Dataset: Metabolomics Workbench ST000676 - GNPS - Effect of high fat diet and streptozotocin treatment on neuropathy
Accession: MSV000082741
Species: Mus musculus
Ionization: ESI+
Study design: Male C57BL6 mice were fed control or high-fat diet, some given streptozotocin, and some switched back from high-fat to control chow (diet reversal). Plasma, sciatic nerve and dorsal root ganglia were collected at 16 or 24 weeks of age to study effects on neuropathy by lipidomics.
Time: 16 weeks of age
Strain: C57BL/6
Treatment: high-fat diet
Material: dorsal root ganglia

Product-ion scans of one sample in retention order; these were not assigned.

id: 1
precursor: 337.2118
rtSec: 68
mz_array: [59.0628, 149.0619, 149.1281, 191.1808, 263.1588, 279.0909, 296.2273, 301.2574, 319.2562, 337.2157]
intensity_array: [962, 22, 15, 19, 20, 30, 74, 42, 57, 1000]

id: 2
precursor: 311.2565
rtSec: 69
mz_array: [123.1142, 133.0643, 149.0916, 195.1788, 201.1303, 209.1210, 279.2321, 282.1223, 293.2569, 294.2186]
intensity_array: [223, 232, 492, 338, 228, 291, 269, 271, 1000, 484]

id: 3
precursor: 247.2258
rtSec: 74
mz_array: [107.0838, 121.0266, 137.0871, 147.0783, 149.0610, 159.0816, 177.0934, 180.9768, 229.1577, 230.1077]
intensity_array: [316, 613, 204, 159, 1000, 220, 232, 235, 330, 264]

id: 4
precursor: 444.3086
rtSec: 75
mz_array: [121.0677, 151.0950, 165.0887, 199.0703, 299.1606, 315.1782, 347.3149, 364.3476, 399.2515, 427.3078]
intensity_array: [164, 128, 200, 181, 401, 655, 181, 210, 1000, 995]

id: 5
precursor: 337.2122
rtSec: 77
mz_array: [59.0624, 135.0809, 149.0936, 151.1463, 175.1085, 187.1085, 255.1442, 279.0941, 296.2357, 337.2145]
intensity_array: [1000, 39, 21, 21, 23, 24, 55, 60, 57, 808]

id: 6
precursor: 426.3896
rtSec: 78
mz_array: [59.0618, 86.0377, 88.1130, 385.1726, 385.1840, 391.3040, 391.3197, 409.3085, 409.3514, 426.3897]
intensity_array: [73, 58, 866, 137, 151, 62, 69, 141, 64, 1000]

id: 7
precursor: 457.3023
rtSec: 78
mz_array: [59.0626, 88.1136, 161.1339, 230.2493, 299.1591, 394.9687, 394.9813, 399.2580, 440.2784, 457.3076]
intensity_array: [153, 11, 11, 12, 14, 13, 8, 112, 32, 1000]

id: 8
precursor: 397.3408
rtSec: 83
mz_array: [59.0624, 119.0794, 121.0319, 131.0939, 135.0798, 149.0240, 149.0577, 256.9577, 315.1604, 397.3361]
intensity_array: [393, 33, 50, 35, 70, 55, 478, 72, 107, 1000]

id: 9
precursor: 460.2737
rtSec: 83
mz_array: [133.0643, 135.0815, 233.1156, 249.1094, 302.1527, 309.1698, 348.2924, 419.1532, 425.2304, 460.2721]
intensity_array: [562, 133, 140, 1000, 438, 282, 171, 141, 472, 246]

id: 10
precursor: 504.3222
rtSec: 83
mz_array: [59.0656, 201.1238, 201.1364, 226.2485, 304.2041, 361.2088, 363.2840, 392.2651, 469.3887, 487.3486]
intensity_array: [126, 518, 164, 441, 1000, 178, 313, 256, 203, 622]

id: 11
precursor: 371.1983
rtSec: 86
mz_array: [59.0630, 129.0557, 172.1211, 257.2196, 285.2331, 286.2418, 313.2775, 314.2769, 336.2898, 371.2022]
intensity_array: [524, 94, 101, 108, 109, 236, 114, 239, 98, 1000]

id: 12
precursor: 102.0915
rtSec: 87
mz_array: [58.0676, 60.0473, 60.0850, 102.0927]
intensity_array: [10, 1000, 165, 982]

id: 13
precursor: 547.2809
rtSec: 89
mz_array: [59.0621, 119.0881, 177.1111, 383.1380, 403.2339, 404.2426, 529.3746, 530.3550, 530.3810, 547.2803]
intensity_array: [78, 37, 31, 34, 46, 43, 30, 72, 247, 1000]

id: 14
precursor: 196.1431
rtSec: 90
mz_array: [54.9437, 69.9629, 71.9398, 113.9502, 131.9603, 137.1119, 154.0910, 154.1002, 154.9753, 196.1437]
intensity_array: [34, 210, 128, 1000, 91, 93, 84, 63, 961, 455]

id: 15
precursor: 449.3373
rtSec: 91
mz_array: [59.0629, 74.0991, 240.2285, 376.2508, 389.3103, 431.2429, 431.3441, 449.3351]
intensity_array: [228, 37, 66, 125, 56, 59, 89, 1000]

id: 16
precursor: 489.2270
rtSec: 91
mz_array: [105.0705, 249.1105, 369.1631, 369.1775, 383.1404, 392.3252, 409.3815, 428.9509, 429.2595, 489.2299]
intensity_array: [292, 174, 82, 92, 188, 63, 172, 155, 66, 1000]

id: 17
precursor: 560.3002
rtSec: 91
mz_array: [59.0644, 71.0617, 477.0415, 525.8822, 543.3788, 543.3994, 560.2989]
intensity_array: [187, 46, 40, 42, 161, 43, 1000]

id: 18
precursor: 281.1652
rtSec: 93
mz_array: [121.0304, 123.0336, 123.1157, 149.0221, 150.0266, 151.0270, 205.0843, 206.0890, 207.0887, 281.1678]
intensity_array: [33, 40, 40, 598, 880, 1000, 45, 115, 198, 367]

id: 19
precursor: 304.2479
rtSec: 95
mz_array: [69.0715, 111.1170, 113.0590, 177.1109, 199.1687, 212.2435, 255.1962, 262.9764, 287.2242, 304.2509]
intensity_array: [284, 802, 54, 29, 1000, 28, 60, 26, 571, 521]

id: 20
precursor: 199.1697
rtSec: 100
mz_array: [98.9764, 111.1219, 116.9437, 121.1037, 138.9685, 140.0006, 157.0946, 157.9724, 158.0119, 180.9751]
intensity_array: [1000, 82, 133, 71, 61, 237, 97, 250, 405, 157]

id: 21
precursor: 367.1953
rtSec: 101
mz_array: [59.0707, 88.1119, 89.1164, 149.0209, 149.0678, 151.0061, 237.1431, 322.3113, 349.3000, 367.1937]
intensity_array: [12, 771, 216, 19, 31, 17, 15, 23, 23, 1000]

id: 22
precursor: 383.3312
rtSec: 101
mz_array: [135.1212, 211.1095, 225.1644, 277.1644, 295.1679, 301.1406, 323.2237, 347.2291, 365.3383, 383.3281]
intensity_array: [18, 19, 19, 28, 21, 203, 16, 12, 20, 1000]

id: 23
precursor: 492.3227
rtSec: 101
mz_array: [135.0777, 214.2576, 251.0463, 307.1133, 363.1716, 419.2304, 451.1606, 451.2011, 475.2975, 492.3293]
intensity_array: [21, 27, 188, 202, 440, 512, 29, 39, 1000, 631]

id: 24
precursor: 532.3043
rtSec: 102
mz_array: [146.9831, 254.2446, 254.2883, 327.2932, 391.2843, 407.2997, 473.2447, 473.2652, 497.3568, 497.3929]
intensity_array: [176, 44, 255, 355, 1000, 55, 30, 698, 41, 61]

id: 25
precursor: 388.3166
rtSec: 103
mz_array: [59.0693, 88.1159, 111.0413, 129.0517, 259.1873, 285.1657, 307.2272, 371.2314, 371.3112, 388.3158]
intensity_array: [85, 164, 368, 199, 148, 93, 129, 385, 426, 1000]

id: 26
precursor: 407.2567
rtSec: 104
mz_array: [129.1032, 129.1142, 155.0055, 173.1316, 253.2599, 347.1833, 389.2428, 389.2943, 389.3305, 390.3100]
intensity_array: [411, 224, 1000, 259, 627, 245, 389, 519, 259, 130]

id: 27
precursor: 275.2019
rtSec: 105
mz_array: [98.9805, 113.9522, 121.0291, 149.0612, 205.1143, 256.9612, 257.1873, 257.2675, 258.1348, 275.1995]
intensity_array: [78, 44, 394, 636, 32, 160, 72, 72, 102, 1000]

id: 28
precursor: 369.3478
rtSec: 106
mz_array: [59.0624, 88.1149, 255.2146, 266.9774, 282.2867, 284.2310, 301.1426, 312.2596, 351.3189, 369.3516]
intensity_array: [405, 81, 74, 68, 85, 78, 64, 128, 139, 1000]

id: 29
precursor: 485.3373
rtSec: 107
mz_array: [59.0641, 71.0616, 88.1121, 215.1060, 344.2820, 425.1984, 427.1982, 441.1544, 485.3344]
intensity_array: [244, 31, 52, 191, 34, 717, 115, 156, 1000]

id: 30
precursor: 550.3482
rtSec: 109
mz_array: [86.0968, 184.0735, 254.2526, 271.3008, 272.2577, 277.1758, 430.2231, 491.2274, 491.2563, 550.3499]
intensity_array: [12, 266, 25, 14, 94, 53, 13, 14, 18, 1000]

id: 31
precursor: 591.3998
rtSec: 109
mz_array: [328.3051, 494.4149, 511.4318, 533.3478, 574.3815]
intensity_array: [24, 87, 118, 1000, 157]

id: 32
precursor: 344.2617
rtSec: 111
mz_array: [98.9838, 215.0237, 240.2658, 250.9991, 326.3013, 327.0051, 327.0785, 327.1952, 327.2320, 344.2609]
intensity_array: [44, 40, 91, 44, 73, 99, 570, 47, 82, 1000]

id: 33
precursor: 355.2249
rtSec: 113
mz_array: [107.0501, 135.0799, 149.0620, 177.1243, 205.1584, 233.1542, 235.0368, 267.1511, 268.2666, 305.2443]
intensity_array: [148, 716, 308, 307, 181, 1000, 111, 118, 177, 158]

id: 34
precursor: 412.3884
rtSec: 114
mz_array: [59.0627, 100.1127, 354.2667, 377.3015, 395.3054, 395.3400, 412.3896]
intensity_array: [328, 41, 115, 178, 142, 243, 1000]

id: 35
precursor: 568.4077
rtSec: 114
mz_array: [104.1070, 184.0734, 492.3441, 510.3566, 568.4101]
intensity_array: [19, 115, 63, 1000, 160]

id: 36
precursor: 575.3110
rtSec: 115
mz_array: [59.0626, 149.0223, 205.0833, 206.0911, 279.1600, 280.1627, 297.1980, 297.2359, 558.3911, 575.3093]
intensity_array: [73, 77, 57, 80, 146, 123, 25, 68, 45, 1000]

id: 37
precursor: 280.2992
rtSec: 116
mz_array: [121.0283, 122.0313, 149.0231, 150.0263, 205.0856, 206.0889, 280.2993]
intensity_array: [46, 37, 983, 1000, 64, 188, 112]

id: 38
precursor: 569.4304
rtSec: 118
mz_array: [104.1073, 184.0728, 185.0759, 493.3468, 510.3553, 511.3593]
intensity_array: [15, 86, 19, 49, 141, 1000]

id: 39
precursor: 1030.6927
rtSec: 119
mz_array: [104.1089, 510.3554, 524.3681, 532.3407, 776.0193, 1019.6367, 1019.6979, 1020.7052, 1027.3945, 1030.6887]
intensity_array: [7, 48, 14, 33, 14, 6, 193, 13, 8, 1000]

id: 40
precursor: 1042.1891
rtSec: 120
mz_array: [104.1071, 473.2636, 474.2646, 524.3682, 532.3371, 533.3409, 1039.3457, 1042.1851]
intensity_array: [24, 297, 28, 16, 1000, 251, 16, 719]

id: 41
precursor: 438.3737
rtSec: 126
mz_array: [89.0600, 133.0852, 177.1135, 239.1487, 266.2844, 284.2946, 378.1338, 420.2874, 421.3541, 438.3787]
intensity_array: [84, 137, 32, 700, 217, 94, 62, 77, 533, 1000]

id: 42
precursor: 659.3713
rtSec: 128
mz_array: [87.0556, 104.1090, 128.1176, 129.1020, 133.0891, 175.1208, 381.3720, 553.2745, 597.2175, 659.3710]
intensity_array: [113, 11, 16, 472, 9, 9, 10, 17, 15, 1000]

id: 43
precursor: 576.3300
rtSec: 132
mz_array: [119.0841, 133.0627, 263.1249, 279.1593, 280.1639, 281.1703, 397.2047, 411.1852, 531.2732, 576.3339]
intensity_array: [111, 23, 46, 21, 26, 30, 64, 23, 415, 1000]

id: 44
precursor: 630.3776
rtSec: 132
mz_array: [99.0938, 100.1124, 119.0836, 351.2313, 352.2263, 397.1981, 467.3717, 531.2755, 532.3281, 630.3814]
intensity_array: [13, 36, 38, 19, 29, 18, 25, 147, 18, 1000]

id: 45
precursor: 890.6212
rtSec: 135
mz_array: [360.3279, 360.3624, 574.4198, 634.4509, 770.3914, 830.3821, 830.5408, 830.6453, 830.6845, 890.6331]
intensity_array: [156, 1000, 69, 25, 21, 21, 21, 30, 41, 417]

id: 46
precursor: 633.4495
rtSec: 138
mz_array: [242.2856, 261.0484, 377.1302, 377.1965, 573.3432, 573.4149, 591.4230, 592.3913, 616.4276, 633.4518]
intensity_array: [53, 37, 116, 84, 241, 659, 53, 19, 23, 1000]

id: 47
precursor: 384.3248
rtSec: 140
mz_array: [59.0629, 123.1218, 163.1129, 282.2768, 302.1436, 302.1562, 349.3117, 366.3390, 366.3660, 367.3249]
intensity_array: [389, 351, 270, 639, 870, 404, 710, 566, 889, 1000]

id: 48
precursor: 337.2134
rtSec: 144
mz_array: [59.0625, 201.0522, 279.0954, 280.2978, 295.2120, 296.2108, 310.2987, 319.2661, 319.2938, 337.2114]
intensity_array: [1000, 25, 75, 25, 17, 13, 13, 13, 13, 958]

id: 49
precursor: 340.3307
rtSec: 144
mz_array: [59.0618, 102.1306, 282.2780, 299.1940, 305.2350, 313.3182, 322.3157, 322.3440, 323.2696, 323.2910]
intensity_array: [445, 110, 1000, 81, 81, 55, 209, 112, 56, 168]

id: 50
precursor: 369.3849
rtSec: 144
mz_array: [59.0632, 88.1123, 135.0817, 225.2386, 282.2780, 301.1439, 308.9972, 351.3590, 352.2854, 369.3878]
intensity_array: [98, 310, 72, 62, 486, 81, 55, 165, 146, 1000]

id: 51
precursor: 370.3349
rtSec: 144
mz_array: [69.0719, 88.1134, 219.1750, 283.2823, 335.2860, 335.3135, 335.3438, 352.3586, 353.3114, 370.3337]
intensity_array: [57, 109, 54, 176, 133, 50, 50, 772, 68, 1000]

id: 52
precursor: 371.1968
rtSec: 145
mz_array: [59.0625, 88.1072, 129.0499, 185.1162, 242.1567, 259.1883, 298.2268, 353.3610, 354.3535, 371.1931]
intensity_array: [604, 194, 156, 125, 392, 295, 277, 1000, 129, 993]

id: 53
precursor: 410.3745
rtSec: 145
mz_array: [59.0643, 88.1093, 132.1365, 352.3225, 369.1974, 375.2769, 393.2391, 393.2741, 393.3609, 410.3776]
intensity_array: [147, 42, 173, 57, 58, 88, 119, 179, 30, 1000]

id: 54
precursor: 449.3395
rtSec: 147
mz_array: [59.0631, 88.1116, 201.1167, 271.2128, 389.2125, 432.4070, 449.3353]
intensity_array: [250, 14, 22, 13, 83, 8, 1000]

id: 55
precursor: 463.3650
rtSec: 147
mz_array: [59.0616, 88.1146, 286.2467, 301.1418, 343.1897, 403.2119, 404.2162, 446.3907, 463.3673]
intensity_array: [32, 51, 14, 42, 19, 1000, 56, 21, 708]

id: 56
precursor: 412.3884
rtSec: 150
mz_array: [59.0639, 88.1112, 100.1129, 336.3209, 371.2308, 376.3207, 377.3249, 394.3600, 395.3846, 412.3842]
intensity_array: [162, 48, 36, 53, 237, 374, 14, 94, 43, 1000]

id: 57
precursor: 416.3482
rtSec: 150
mz_array: [59.0616, 88.1156, 119.0835, 191.1421, 239.1983, 319.2975, 363.3155, 381.3384, 399.3335, 416.3499]
intensity_array: [278, 41, 35, 33, 49, 57, 45, 93, 79, 1000]

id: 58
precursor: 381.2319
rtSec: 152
mz_array: [102.1293, 103.0898, 103.1326, 217.1633, 227.1120, 260.9627, 289.2693, 321.2112, 363.2498, 363.3171]
intensity_array: [204, 45, 132, 33, 25, 36, 38, 1000, 42, 158]

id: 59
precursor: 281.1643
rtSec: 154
mz_array: [122.0301, 149.0227, 150.0258, 151.0275, 205.0851, 206.0885, 207.0919, 239.1481, 263.2361, 281.1657]
intensity_array: [29, 551, 882, 1000, 57, 120, 173, 33, 30, 287]

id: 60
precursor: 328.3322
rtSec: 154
mz_array: [59.0625, 270.2757, 292.3029, 293.1855, 310.3085, 310.3426, 311.2329, 311.2593, 311.2931, 328.3341]
intensity_array: [967, 135, 17, 17, 157, 31, 24, 14, 85, 1000]

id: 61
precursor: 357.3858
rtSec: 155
mz_array: [59.0636, 88.1128, 135.0803, 270.2734, 296.9484, 339.3704, 339.3816, 339.3957, 341.0797, 357.3866]
intensity_array: [23, 1000, 14, 197, 27, 62, 22, 15, 15, 808]

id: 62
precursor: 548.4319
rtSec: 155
mz_array: [119.0864, 263.1256, 269.2962, 270.2787, 270.3154, 279.0938, 279.1609, 397.1995, 461.3834, 531.2730]
intensity_array: [134, 69, 20, 1000, 63, 30, 21, 53, 35, 531]

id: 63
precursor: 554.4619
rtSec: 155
mz_array: [89.0572, 270.2787, 285.1620, 369.3139, 451.1606, 494.1865, 537.4320, 554.4667]
intensity_array: [42, 257, 340, 86, 47, 149, 674, 1000]

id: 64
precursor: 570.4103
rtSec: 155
mz_array: [251.7283, 252.2337, 292.2550, 301.1395, 373.3079, 390.3418, 502.4376, 502.4711, 503.4663]
intensity_array: [87, 66, 99, 1000, 35, 24, 27, 95, 102]

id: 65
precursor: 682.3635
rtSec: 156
mz_array: [184.0702, 301.1478, 413.2564, 581.2385, 581.2604, 637.2915, 637.3198, 665.4341, 665.4713, 682.3629]
intensity_array: [31, 11, 21, 20, 39, 123, 69, 16, 8, 1000]

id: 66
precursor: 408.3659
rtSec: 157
mz_array: [71.0831, 133.0873, 149.0237, 195.1214, 221.1736, 251.0473, 261.1492, 391.2884, 391.3470, 408.3714]
intensity_array: [74, 151, 471, 633, 234, 260, 118, 576, 1000, 945]

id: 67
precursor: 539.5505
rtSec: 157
mz_array: [184.0730, 252.1993, 270.2788, 270.3184, 364.3220, 398.3237, 479.1945, 503.4631, 503.5137, 539.5515]
intensity_array: [40, 12, 1000, 32, 11, 11, 18, 601, 18, 268]

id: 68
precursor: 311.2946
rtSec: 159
mz_array: [137.1262, 139.1144, 149.0201, 221.1192, 228.1692, 270.2777, 276.1826, 279.2284, 294.2045, 294.2828]
intensity_array: [68, 69, 60, 97, 95, 1000, 58, 82, 140, 48]

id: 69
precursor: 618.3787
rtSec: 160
mz_array: [88.1125, 340.3525, 340.3667, 377.2974, 455.3382, 531.2747, 560.3472, 560.3796, 583.4130, 618.3821]
intensity_array: [129, 37, 26, 10, 47, 25, 12, 12, 32, 1000]

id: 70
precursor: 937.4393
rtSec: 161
mz_array: [300.3242, 301.1393, 301.3273, 659.2869, 660.2759, 877.4048, 937.4386]
intensity_array: [9, 283, 12, 839, 16, 11, 1000]

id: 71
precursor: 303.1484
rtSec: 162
mz_array: [121.0289, 135.0825, 149.0596, 149.0954, 191.1047, 205.1190, 219.1417, 285.1879, 285.2260, 303.1451]
intensity_array: [384, 81, 800, 97, 138, 71, 66, 152, 303, 1000]

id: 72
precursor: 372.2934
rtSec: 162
mz_array: [268.3016, 283.2583, 296.2910, 326.2842, 337.3387, 337.3510, 355.1117, 355.2720, 355.3518, 372.2942]
intensity_array: [97, 39, 52, 49, 44, 39, 104, 138, 226, 1000]

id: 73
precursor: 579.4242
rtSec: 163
mz_array: [301.1411, 301.3301, 570.9141, 579.4317]
intensity_array: [1000, 14, 68, 153]

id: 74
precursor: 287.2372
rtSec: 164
mz_array: [107.0516, 128.9537, 135.0736, 135.0844, 147.0791, 227.2047, 245.1514, 270.1417, 270.2777, 287.2396]
intensity_array: [154, 70, 72, 152, 75, 77, 177, 101, 783, 1000]

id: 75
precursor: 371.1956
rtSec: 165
mz_array: [59.0629, 88.1174, 151.1459, 268.9626, 270.2811, 336.3032, 353.2852, 353.3340, 354.3150, 354.3446]
intensity_array: [84, 25, 27, 22, 63, 47, 48, 75, 25, 1000]

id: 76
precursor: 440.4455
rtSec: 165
mz_array: [59.0692, 88.1125, 109.1114, 189.1304, 380.2330, 382.3687, 405.2833, 405.3724, 423.2750, 423.3758]
intensity_array: [55, 1000, 103, 65, 93, 155, 72, 554, 73, 269]

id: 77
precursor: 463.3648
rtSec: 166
mz_array: [88.1129, 111.0960, 294.2472, 342.0218, 403.2378, 427.3487, 428.3019, 431.3519, 445.3997, 463.3680]
intensity_array: [165, 24, 26, 35, 68, 39, 23, 23, 24, 1000]

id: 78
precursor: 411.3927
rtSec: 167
mz_array: [59.0635, 84.0873, 88.1130, 102.1235, 123.0817, 223.1133, 327.0819, 348.3448, 393.3639, 411.3922]
intensity_array: [301, 24, 50, 40, 59, 39, 72, 49, 79, 1000]

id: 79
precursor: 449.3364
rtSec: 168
mz_array: [59.0630, 88.1113, 140.1412, 171.1407, 355.3759, 389.1364, 431.3326, 431.3824, 432.2946, 449.3377]
intensity_array: [253, 36, 16, 35, 25, 26, 14, 57, 34, 1000]

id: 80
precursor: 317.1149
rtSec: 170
mz_array: [98.9725, 121.0255, 121.0352, 149.0596, 179.0855, 214.1514, 256.9609, 299.1854, 300.3058, 317.1141]
intensity_array: [9, 53, 17, 223, 33, 18, 196, 95, 32, 1000]

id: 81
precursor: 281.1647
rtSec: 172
mz_array: [121.0288, 122.0307, 149.0225, 150.0260, 151.0277, 205.0883, 206.0896, 207.0916, 239.1563, 281.1637]
intensity_array: [38, 35, 628, 796, 1000, 40, 92, 234, 33, 295]

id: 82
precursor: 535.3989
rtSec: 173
mz_array: [256.2994, 257.3031, 526.8900, 535.3979]
intensity_array: [942, 1000, 26, 110]

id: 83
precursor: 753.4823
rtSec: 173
mz_array: [256.3087, 289.2505, 291.2319, 526.2498, 681.9069, 736.4583, 736.5751, 744.9665, 745.4628, 753.4849]
intensity_array: [18, 20, 32, 11, 24, 19, 13, 725, 69, 1000]

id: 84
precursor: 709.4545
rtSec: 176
mz_array: [71.0887, 256.3000, 291.2311, 379.2839, 637.8684, 685.3086, 700.9435, 701.4586, 707.1980, 709.4576]
intensity_array: [16, 28, 34, 18, 25, 16, 818, 27, 22, 1000]

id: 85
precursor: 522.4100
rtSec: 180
mz_array: [88.1133, 132.1398, 242.2875, 243.2841, 244.2609, 256.3032, 311.2817, 504.3569, 505.4117, 522.4146]
intensity_array: [52, 53, 37, 103, 1000, 182, 34, 41, 133, 685]

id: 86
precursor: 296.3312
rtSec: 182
mz_array: [121.0289, 149.0229, 205.0849, 279.1582, 296.3296]
intensity_array: [34, 1000, 159, 173, 423]

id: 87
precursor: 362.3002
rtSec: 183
mz_array: [253.2571, 283.2536, 295.2300, 303.1723, 309.2394, 327.2372, 327.2893, 345.2663, 345.3001, 362.2969]
intensity_array: [127, 149, 132, 123, 174, 261, 1000, 288, 718, 718]

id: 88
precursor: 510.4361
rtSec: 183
mz_array: [88.1129, 104.1084, 184.0725, 256.2986, 283.1671, 299.2957, 409.2621, 492.3391, 493.4076, 510.4323]
intensity_array: [42, 30, 168, 57, 30, 36, 29, 43, 478, 1000]

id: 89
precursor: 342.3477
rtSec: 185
mz_array: [59.0619, 90.0897, 284.2910, 300.1893, 301.1387, 324.3275, 324.3601, 324.3894, 325.2887, 325.3102]
intensity_array: [150, 10, 20, 13, 1000, 39, 105, 13, 11, 72]

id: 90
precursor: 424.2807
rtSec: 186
mz_array: [59.0614, 237.1489, 239.1396, 266.1447, 306.3137, 336.3315, 366.3365, 389.3342, 407.3433, 424.2784]
intensity_array: [144, 326, 176, 173, 271, 120, 62, 177, 510, 1000]

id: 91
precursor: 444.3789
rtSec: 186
mz_array: [59.0634, 185.1216, 309.2102, 310.2117, 328.2271, 384.2589, 426.2753, 427.3597, 427.3806, 444.3805]
intensity_array: [267, 25, 79, 171, 15, 16, 17, 75, 90, 1000]

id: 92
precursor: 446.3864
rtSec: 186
mz_array: [59.0623, 59.0681, 88.1154, 309.1994, 313.2621, 397.3206, 405.3143, 411.3443, 429.2734, 446.3835]
intensity_array: [207, 138, 225, 1000, 106, 716, 723, 486, 248, 615]

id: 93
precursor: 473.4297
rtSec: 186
mz_array: [59.0624, 59.0866, 88.1123, 413.2553, 413.2711, 420.2267, 420.2455, 432.2599, 438.3691, 471.7502]
intensity_array: [322, 70, 1000, 186, 310, 125, 188, 63, 256, 199]

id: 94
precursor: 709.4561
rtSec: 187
mz_array: [184.0673, 328.9857, 521.2391, 647.2123, 647.2465, 653.3906, 700.9062, 700.9370, 700.9885, 709.4623]
intensity_array: [63, 34, 28, 95, 47, 48, 63, 505, 33, 1000]

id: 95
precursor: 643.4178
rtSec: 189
mz_array: [209.1201, 247.2002, 291.2367, 365.1342, 563.3109, 571.8361, 626.4901, 634.9012, 635.4163, 643.4171]
intensity_array: [32, 38, 67, 60, 54, 64, 33, 1000, 32, 928]

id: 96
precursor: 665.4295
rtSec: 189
mz_array: [291.2209, 302.1422, 386.2385, 387.2368, 387.3137, 477.3479, 593.8539, 656.9167, 657.4271, 665.4346]
intensity_array: [31, 50, 121, 92, 34, 34, 44, 534, 29, 1000]

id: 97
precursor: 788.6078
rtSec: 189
mz_array: [309.2081, 310.2137, 383.2438, 443.2672, 444.2720, 603.5321, 636.4917, 654.5065, 728.5404, 771.5762]
intensity_array: [338, 236, 111, 983, 1000, 270, 182, 205, 786, 361]

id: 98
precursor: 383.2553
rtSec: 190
mz_array: [81.0686, 141.0858, 301.1400, 309.2111, 323.2240, 324.2298, 324.3407, 341.2423, 366.3508, 383.2583]
intensity_array: [32, 23, 490, 56, 472, 52, 44, 53, 48, 1000]

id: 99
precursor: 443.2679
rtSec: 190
mz_array: [309.2091, 323.2255, 327.2151, 365.2356, 383.2443, 383.2887, 385.2323, 408.2542, 425.2519, 443.2692]
intensity_array: [789, 203, 20, 31, 158, 10, 30, 11, 19, 1000]

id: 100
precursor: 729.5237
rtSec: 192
mz_array: [367.2810, 383.2386, 385.2351, 444.2711, 445.2678, 616.5999, 617.5729, 669.5203, 688.4930, 729.5316]
intensity_array: [77, 13, 1000, 22, 14, 12, 22, 272, 25, 443]
